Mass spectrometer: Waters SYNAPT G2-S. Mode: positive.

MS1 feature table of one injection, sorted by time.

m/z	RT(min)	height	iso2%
302.183	1.11	3.4e3	-
422.195	1.11	3.3e3	-
307.044	1.11	3.1e3	-
110.060	1.11	2.9e3	-
310.175	1.11	1.3e3	-
407.114	1.11	1.3e3	-
207.075	1.11	8.1e2	-
225.086	1.11	6.7e2	-
432.091	1.11	6.5e2	-
456.711	1.11	3.5e2	-
172.061	1.11	3.3e2	-
127.039	1.13	5.2e3	-
343.161	1.13	3.1e3	-
321.082	1.13	2.6e3	-
375.115	1.13	1.9e3	-
125.071	1.13	1.9e3	-
126.055	1.13	1.9e3	-
244.129	1.13	1.7e3	-
135.055	1.13	8.4e2	-
217.069	1.13	4.7e2	-
180.113	1.13	4.3e2	-
508.735	1.13	3.6e2	-
114.067	1.15	7.0e3	-
261.098	1.15	3.0e3	-
100.076	1.15	2.7e3	-
347.156	1.15	2.5e3	-
210.076	1.15	2.5e3	-
143.082	1.15	2.2e3	-
261.144	1.15	2.1e3	-
167.032	1.15	1.9e3	-
260.055	1.15	8.7e2	-
492.253	1.15	8.6e2	-
230.077	1.15	8.2e2	-
329.143	1.15	6.6e2	-
164.037	1.15	6.4e2	-
312.120	1.15	6.2e2	-
271.140	1.16	6.6e3	-
255.074	1.16	6.2e3	-
205.052	1.16	5.4e3	-
222.079	1.16	5.2e3	-
115.087	1.16	5.0e3	-
289.049	1.16	4.7e3	-
215.139	1.16	4.6e3	-
191.121	1.16	3.6e3	-
243.044	1.16	3.4e3	-
127.123	1.16	3.3e3	-
307.059	1.16	3.2e3	-
453.079	1.16	1.9e3	-
198.124	1.16	1.9e3	-
171.113	1.16	1.8e3	-
271.038	1.16	1.7e3	-
302.067	1.16	1.6e3	-
204.123	1.16	1.4e3	-
432.149	1.16	1.4e3	-
221.082	1.16	1.4e3	-
251.103	1.16	1.4e3	-
139.087	1.16	1.3e3	-
186.021	1.16	1.2e3	-
462.196	1.16	1.2e3	-
318.040	1.16	1.1e3	-
224.128	1.16	9.4e2	-
110.097	1.16	6.6e2	-
332.110	1.16	6.2e2	-
146.082	1.16	6.2e2	-
230.139	1.18	5.1e3	-
382.150	1.18	4.2e3	-
158.118	1.18	2.7e3	-
150.056	1.18	2.2e3	-
200.103	1.18	2.0e3	-
366.118	1.18	2.0e3	-
198.088	1.18	1.4e3	-
253.082	1.18	1.1e3	-
243.145	1.18	5.7e2	-
311.135	1.18	4.6e2	-
182.080	1.20	4.9e3	-
146.060	1.20	2.6e3	-
260.197	1.20	2.4e3	-
242.113	1.20	2.4e3	-
219.080	1.20	2.3e3	-
154.050	1.20	2.0e3	-
171.077	1.20	2.0e3	-
342.082	1.20	1.7e3	-
289.089	1.20	1.6e3	-
124.076	1.20	1.5e3	-
341.047	1.20	1.5e3	-
206.118	1.20	1.2e3	-
237.087	1.20	1.2e3	-
202.120	1.20	9.1e2	-
276.053	1.20	6.6e2	-
175.120	1.20	6.6e2	-
282.097	1.20	4.8e2	-
264.090	1.20	4.2e2	-
230.113	1.21	5.4e3	-
152.057	1.21	5.3e3	-
294.155	1.21	5.2e3	-
169.061	1.21	4.6e3	-
313.150	1.21	3.2e3	-
353.085	1.21	2.7e3	-
147.047	1.21	2.3e3	-
166.086	1.21	2.1e3	-
114.056	1.21	1.5e3	-
185.129	1.21	1.5e3	-
302.135	1.21	1.2e3	-
469.105	1.21	1.1e3	-
119.017	1.21	1.1e3	-
501.231	1.21	6.9e2	-
284.124	1.21	6.5e2	-
345.177	1.21	6.5e2	-
212.129	1.21	4.8e2	-
548.257	1.21	3.3e2	-
240.036	1.23	5.8e3	-
343.161	1.23	4.3e3	-
254.112	1.23	3.4e3	-
170.045	1.23	3.2e3	-
214.108	1.23	1.9e3	-
262.017	1.23	1.6e3	-
322.187	1.23	1.6e3	-
304.102	1.23	9.6e2	-
449.229	1.23	9.2e2	-
389.166	1.23	7.8e2	-
146.027	1.23	5.3e2	-
374.146	1.23	4.0e2	-
301.140	1.25	6.2e3	-
503.079	1.25	6.0e3	-
487.105	1.25	5.6e3	-
237.124	1.25	3.8e3	-
184.109	1.25	3.8e3	-
137.046	1.25	3.4e3	-
151.087	1.25	3.1e3	-
417.245	1.25	2.2e3	-
212.103	1.25	2.0e3	-
303.071	1.25	1.6e3	-
159.066	1.25	1.6e3	-
240.122	1.25	1.5e3	-
219.112	1.25	9.4e2	-
202.017	1.25	8.2e2	-
288.104	1.25	6.1e2	-
170.094	1.25	6.0e2	-
122.026	1.27	7.0e3	-
315.065	1.27	5.5e3	-
291.084	1.27	3.5e3	-
332.091	1.27	2.4e3	-
294.108	1.27	9.1e2	-
166.098	1.27	7.6e2	-
257.149	1.27	4.8e2	-
226.069	1.28	3.8e3	-
168.066	1.28	3.3e3	-
327.118	1.28	3.1e3	-
600.261	1.28	1.7e3	-
181.134	1.28	1.0e3	-
156.066	1.28	8.7e2	-
388.208	1.28	6.9e2	-
162.022	1.30	4.6e3	-
288.203	1.30	3.0e3	-
236.067	1.30	2.8e3	-
342.118	1.30	2.6e3	-
478.227	1.30	1.9e3	-
269.113	1.30	1.8e3	-
414.197	1.30	1.6e3	-
384.187	1.30	1.6e3	-
320.171	1.30	1.5e3	-
618.260	1.30	1.4e3	-
219.044	1.30	1.3e3	-
780.311	1.30	1.2e3	-
422.248	1.30	8.4e2	-
310.092	1.30	6.7e2	-
430.161	1.30	5.8e2	-
266.150	1.30	4.8e2	-
233.113	1.32	6.9e3	-
195.077	1.32	6.3e3	-
187.108	1.32	5.5e3	-
228.087	1.32	2.5e3	-
134.060	1.32	1.7e3	-
356.132	1.32	1.3e3	-
315.166	1.32	1.2e3	-
329.145	1.32	1.1e3	-
287.125	1.32	1.1e3	-
133.050	1.32	1.1e3	-
262.128	1.32	9.2e2	-
246.098	1.32	9.0e2	-
265.085	1.33	6.8e3	-
132.012	1.33	6.7e3	-
272.124	1.33	6.2e3	-
192.033	1.33	5.0e3	-
240.036	1.33	4.4e3	-
322.106	1.33	3.8e3	-
293.115	1.33	3.7e3	-
173.056	1.33	3.5e3	-
160.097	1.33	3.3e3	-
244.129	1.33	2.5e3	-
316.139	1.33	2.4e3	-
219.079	1.33	2.2e3	-
326.134	1.33	2.1e3	-
425.203	1.33	2.0e3	-
327.166	1.33	1.9e3	-
357.177	1.33	1.6e3	-
308.134	1.33	1.2e3	-
258.109	1.33	1.2e3	-
430.173	1.33	8.7e2	-
162.076	1.33	7.9e2	-
296.161	1.35	5.7e3	-
160.076	1.35	3.8e3	-
399.127	1.35	2.4e3	-
527.247	1.35	2.2e3	-
325.140	1.35	1.9e3	-
179.071	1.35	1.9e3	-
129.103	1.35	1.8e3	-
291.154	1.35	1.4e3	-
241.083	1.35	1.3e3	-
252.089	1.35	8.1e2	-
243.098	1.35	7.1e2	-
584.267	1.38	6.6e3	-
195.113	1.38	6.3e3	-
162.055	1.38	5.5e3	-
167.082	1.38	4.8e3	-
211.108	1.38	4.8e3	-
289.049	1.38	4.6e3	-
175.108	1.38	4.4e3	-
310.176	1.38	3.9e3	-
198.113	1.38	3.8e3	-
286.177	1.38	3.3e3	-
130.087	1.38	3.3e3	-
307.059	1.38	3.3e3	-
280.166	1.38	2.7e3	-
153.056	1.38	2.3e3	-
191.082	1.38	2.3e3	-
177.055	1.38	1.9e3	-
171.113	1.38	1.8e3	-
125.071	1.38	1.8e3	-
271.039	1.38	1.7e3	-
109.029	1.38	1.5e3	-
223.108	1.38	1.4e3	-
165.066	1.38	1.1e3	-
170.081	1.40	4.6e3	-
144.048	1.40	3.7e3	-
301.085	1.40	3.5e3	-
243.044	1.40	3.5e3	-
183.113	1.40	3.4e3	-
167.070	1.40	3.3e3	-
216.087	1.40	3.3e3	-
304.150	1.40	2.7e3	-
278.069	1.40	2.7e3	-
241.119	1.40	2.5e3	-
382.113	1.40	2.4e3	-
214.119	1.40	1.9e3	-
192.066	1.40	1.6e3	-
334.161	1.40	1.5e3	-
260.113	1.40	1.2e3	-
403.117	1.40	1.2e3	-
240.135	1.40	1.2e3	-
417.185	1.40	1.2e3	-
141.055	1.40	1.1e3	-
268.166	1.41	6.9e3	-
230.102	1.41	6.0e3	-
251.102	1.41	4.6e3	-
272.113	1.41	3.9e3	-
162.022	1.41	3.2e3	-
228.135	1.41	3.1e3	-
198.124	1.41	2.9e3	-
336.120	1.41	2.5e3	-
165.102	1.41	2.4e3	-
168.102	1.41	2.4e3	-
275.124	1.41	2.0e3	-
182.118	1.41	1.7e3	-
223.144	1.41	1.7e3	-
174.057	1.41	1.4e3	-
289.084	1.41	1.0e3	-
177.066	1.41	9.1e2	-
213.088	1.43	6.2e3	-
598.282	1.43	5.6e3	-
553.262	1.43	4.9e3	-
215.139	1.43	4.6e3	-
179.049	1.43	4.6e3	-
122.060	1.43	4.4e3	-
247.108	1.43	4.4e3	-
253.130	1.43	3.5e3	-
146.061	1.43	2.1e3	-
288.144	1.43	1.8e3	-
361.171	1.43	1.3e3	-
104.053	1.43	1.1e3	-
156.077	1.43	1.1e3	-
186.058	1.43	8.3e2	-
165.055	1.45	6.5e3	-
296.161	1.45	5.0e3	-
180.102	1.45	4.5e3	-
408.184	1.45	3.3e3	-
294.181	1.45	3.2e3	-
202.086	1.45	2.7e3	-
307.128	1.45	2.6e3	-
245.096	1.45	2.3e3	-
139.039	1.45	1.9e3	-
342.165	1.45	1.5e3	-
330.166	1.45	1.2e3	-
235.110	1.45	1.2e3	-
190.087	1.47	5.0e3	-
264.123	1.47	4.7e3	-
178.087	1.47	4.6e3	-
204.069	1.47	4.5e3	-
149.060	1.47	3.4e3	-
208.097	1.47	2.8e3	-
114.067	1.47	2.7e3	-
222.079	1.47	2.6e3	-
200.092	1.47	2.3e3	-
214.107	1.47	2.3e3	-
158.060	1.47	2.1e3	-
219.134	1.47	1.8e3	-
312.156	1.47	1.8e3	-
418.170	1.47	1.3e3	-
217.097	1.47	1.3e3	-
275.070	1.47	1.1e3	-
270.097	1.47	1.1e3	-
259.075	1.47	9.7e2	-
369.166	1.47	8.1e2	-
271.129	1.48	6.9e3	-
256.118	1.48	6.1e3	-
194.118	1.48	6.0e3	-
289.139	1.48	5.7e3	-
112.076	1.48	5.5e3	-
164.071	1.48	4.4e3	-
238.069	1.48	3.4e3	-
298.176	1.48	1.8e3	-
317.128	1.48	1.8e3	-
282.096	1.48	1.6e3	-
387.176	1.48	9.0e2	-
151.039	1.48	7.1e2	-
313.139	1.50	6.6e3	-
124.076	1.50	5.2e3	-
272.125	1.50	4.1e3	-
138.092	1.50	3.6e3	-
159.030	1.50	3.2e3	-
183.065	1.50	3.0e3	-
257.149	1.50	2.9e3	-
353.137	1.50	2.6e3	-
122.025	1.50	2.4e3	-
222.113	1.50	1.7e3	-
231.083	1.50	1.6e3	-
179.118	1.50	1.3e3	-
121.065	1.50	1.3e3	-
134.097	1.50	1.1e3	-
354.166	1.50	8.3e2	-
136.076	1.52	6.7e3	-
257.160	1.52	6.4e3	-
170.081	1.52	5.4e3	-
183.077	1.52	5.4e3	-
301.139	1.52	5.2e3	-
340.187	1.52	5.2e3	-
326.171	1.52	3.7e3	-
249.125	1.52	3.0e3	-
176.071	1.52	2.7e3	-
240.087	1.52	2.2e3	-
224.091	1.52	2.1e3	-
321.075	1.52	1.9e3	-
303.066	1.52	1.9e3	-
330.114	1.52	1.5e3	-
220.097	1.52	1.1e3	-
213.160	1.52	9.4e2	-
154.086	1.53	6.7e3	-
167.082	1.53	6.3e3	-
185.129	1.53	5.8e3	-
121.029	1.53	5.7e3	-
336.155	1.53	5.1e3	-
184.108	1.53	4.8e3	-
295.165	1.53	3.1e3	-
282.181	1.53	2.8e3	-
216.123	1.53	2.4e3	-
193.098	1.53	2.3e3	-
293.149	1.53	2.0e3	-
333.147	1.53	1.8e3	-
139.087	1.53	1.3e3	-
151.087	1.55	6.7e3	-
126.055	1.55	5.7e3	-
175.123	1.55	4.6e3	-
136.040	1.55	2.6e3	-
364.140	1.55	2.6e3	-
207.113	1.55	2.4e3	-
194.081	1.55	2.4e3	-
409.207	1.55	2.3e3	-
291.134	1.55	2.1e3	-
292.084	1.55	1.8e3	-
173.129	1.55	1.4e3	-
154.098	1.57	4.8e3	-
315.155	1.57	4.2e3	-
152.107	1.57	3.7e3	-
149.071	1.57	3.5e3	-
263.139	1.57	2.9e3	-
168.066	1.57	2.7e3	-
179.082	1.57	2.4e3	-
238.108	1.57	2.4e3	-
239.139	1.57	1.9e3	-
195.113	1.59	5.4e3	-
224.128	1.59	3.9e3	-
367.150	1.59	2.6e3	-
196.061	1.59	1.5e3	-
181.050	1.59	1.4e3	-
286.140	1.60	7.1e3	-
186.113	1.60	4.7e3	-
244.130	1.60	4.5e3	-
306.145	1.60	4.0e3	-
165.093	1.60	3.8e3	-
208.061	1.60	3.2e3	-
